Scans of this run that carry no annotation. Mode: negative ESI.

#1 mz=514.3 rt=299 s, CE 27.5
514.3 100.0,
353.2 8.5,
496.3 7.0,
497.3 3.8,
371.4 2.5,
412.4 2.3,
369.3 2.2,
450.4 1.8,
402.6 1.7,
430.3 1.7

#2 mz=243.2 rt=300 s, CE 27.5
197.2 100.0,
225.1 21.5,
223.2 17.8,
207.1 15.0,
127.0 14.0,
198.2 10.2,
224.2 9.6,
99.0 7.3,
243.2 5.9,
97.0 4.3

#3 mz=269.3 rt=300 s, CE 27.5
251.1 100.0,
169.0 44.1,
252.2 15.1,
197.1 9.6,
223.1 6.5,
209.3 3.9,
170.1 3.8,
225.2 3.4,
224.2 3.0,
207.2 3.0

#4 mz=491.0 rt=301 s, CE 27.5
429.3 100.0,
473.3 47.6,
472.4 9.4,
491.2 6.1,
407.4 4.8,
447.3 3.7,
430.3 3.7,
454.5 2.7,
487.0 2.3,
450.9 2.0

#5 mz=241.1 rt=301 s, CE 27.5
223.1 100.0,
157.0 25.0,
197.1 17.4,
82.9 12.9,
224.1 9.9,
139.0 5.3,
141.1 5.1,
81.0 2.8,
140.2 2.4,
225.0 1.7

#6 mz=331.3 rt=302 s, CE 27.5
313.2 100.0,
314.2 23.5,
331.2 4.3,
286.2 1.4

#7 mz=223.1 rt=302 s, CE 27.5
141.1 100.0,
96.1 12.8,
124.0 11.2,
205.1 8.4,
195.2 6.9,
223.1 3.6,
98.0 2.6,
179.1 1.4,
123.2 1.2

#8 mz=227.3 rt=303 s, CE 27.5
209.1 100.0,
183.1 93.2,
181.1 49.2,
127.1 37.3,
212.0 13.2,
184.1 11.2,
210.2 7.0,
182.3 6.4,
227.3 5.0,
128.0 3.7

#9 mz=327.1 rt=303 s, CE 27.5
295.2 100.0,
265.2 46.5,
309.0 25.3,
296.2 19.2,
251.3 9.4,
297.2 7.5,
310.1 3.2,
165.0 3.0,
283.2 3.0,
197.2 2.8

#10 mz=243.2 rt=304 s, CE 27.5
197.1 100.0,
141.0 14.9,
225.2 14.5,
198.2 10.2,
223.2 6.9,
207.2 6.6,
85.0 4.2,
199.2 2.3,
157.2 2.2,
226.2 2.0

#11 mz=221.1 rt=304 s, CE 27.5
177.1 100.0,
203.2 9.3,
123.1 5.6,
201.0 1.7

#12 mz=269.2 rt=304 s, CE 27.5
251.2 100.0,
157.1 40.3,
141.1 30.8,
154.9 11.3,
225.3 8.3,
153.1 7.5,
252.2 6.9,
223.2 3.7,
127.1 3.7,
123.0 3.0

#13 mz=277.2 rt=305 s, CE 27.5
233.1 100.0,
205.1 61.8

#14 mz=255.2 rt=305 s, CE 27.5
141.1 100.0,
237.1 39.7,
113.0 29.4,
211.2 11.4,
210.3 7.4,
238.1 6.0,
97.0 5.4,
157.0 4.9,
142.0 4.4,
212.1 2.6

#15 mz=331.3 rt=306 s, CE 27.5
313.3 100.0,
314.3 20.6,
331.3 5.1

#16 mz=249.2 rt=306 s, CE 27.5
205.1 100.0,
206.1 13.0

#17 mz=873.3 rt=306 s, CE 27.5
726.6 100.0,
752.7 16.9,
811.6 6.8,
828.0 4.0,
859.8 3.0,
810.3 2.9,
809.6 1.9,
569.3 1.6,
853.5 1.4,
753.6 1.2

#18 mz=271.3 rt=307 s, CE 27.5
253.2 100.0,
225.2 54.0,
254.3 17.9,
226.3 8.3,
141.1 7.8,
269.2 5.1,
113.0 4.7,
127.0 2.8,
271.2 2.4,
139.1 1.8

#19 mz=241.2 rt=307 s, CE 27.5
141.1 100.0

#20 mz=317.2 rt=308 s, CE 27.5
273.2 100.0,
229.1 1.8,
299.3 1.1

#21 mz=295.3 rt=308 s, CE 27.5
277.3 100.0,
195.0 28.2,
179.1 23.8,
171.1 22.7,
251.3 14.5,
278.3 12.7,
183.0 6.5,
181.1 6.0,
113.1 4.2,
207.3 3.9

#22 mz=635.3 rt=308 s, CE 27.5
407.3 100.0,
481.3 24.6,
408.2 17.1,
543.2 10.3,
463.4 8.1,
307.1 7.2,
245.1 6.6,
482.3 4.0,
253.2 2.8,
544.2 2.7

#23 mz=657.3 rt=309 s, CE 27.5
481.3 100.0,
565.2 44.8,
329.0 44.5,
245.1 30.1,
482.3 17.0,
253.3 10.9,
566.2 7.8,
403.1 7.4,
421.1 2.8,
381.0 2.7

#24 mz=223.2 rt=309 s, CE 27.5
205.1 100.0,
223.2 24.3,
206.0 4.5,
203.1 2.3,
179.2 2.3,
83.0 2.1,
187.1 1.5

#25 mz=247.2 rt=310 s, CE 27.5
203.2 100.0,
149.1 6.1,
229.1 2.2

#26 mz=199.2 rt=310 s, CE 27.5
199.1 100.0,
181.0 0.6

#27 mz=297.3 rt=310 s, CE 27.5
185.1 100.0,
279.2 82.0,
169.1 13.2,
280.2 10.0,
186.1 5.9,
197.1 4.1,
251.3 3.2,
183.1 1.9,
253.3 1.7,
252.2 1.7

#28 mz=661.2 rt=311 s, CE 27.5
433.3 100.0,
507.4 27.7,
434.4 20.4,
569.3 11.2,
489.3 11.0,
307.1 8.6,
245.2 7.3,
508.4 4.2,
570.3 3.3,
415.2 2.9

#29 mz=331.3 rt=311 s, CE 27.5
313.3 100.0,
314.3 22.6,
331.2 5.3,
279.3 2.6

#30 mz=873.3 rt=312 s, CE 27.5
726.6 100.0,
752.7 10.7,
811.7 6.4,
741.9 4.0,
800.8 1.7,
797.7 1.6,
813.8 1.5,
569.4 1.3,
796.4 1.3,
597.5 1.2

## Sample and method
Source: Rattus norvegicus
MS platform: Thermo Q Exactive Orbitrap
Preparation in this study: Brain hemisphere flash frozen in liquid nitrogen; reversed phase ACE Excel 2 C18-PFP column (100 x 2.1 mm, 2 um); Thermo Q Exactive Orbitrap, positive and negative modes.
Sample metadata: material: brain tissue; method: negative mode, reversed phase C18-PFP; chromatography: Reversed phase; ACE Excel 2 C18-PFP (100 x 2.1mm, 2um)
Title: Cocaine administration and withdrawal
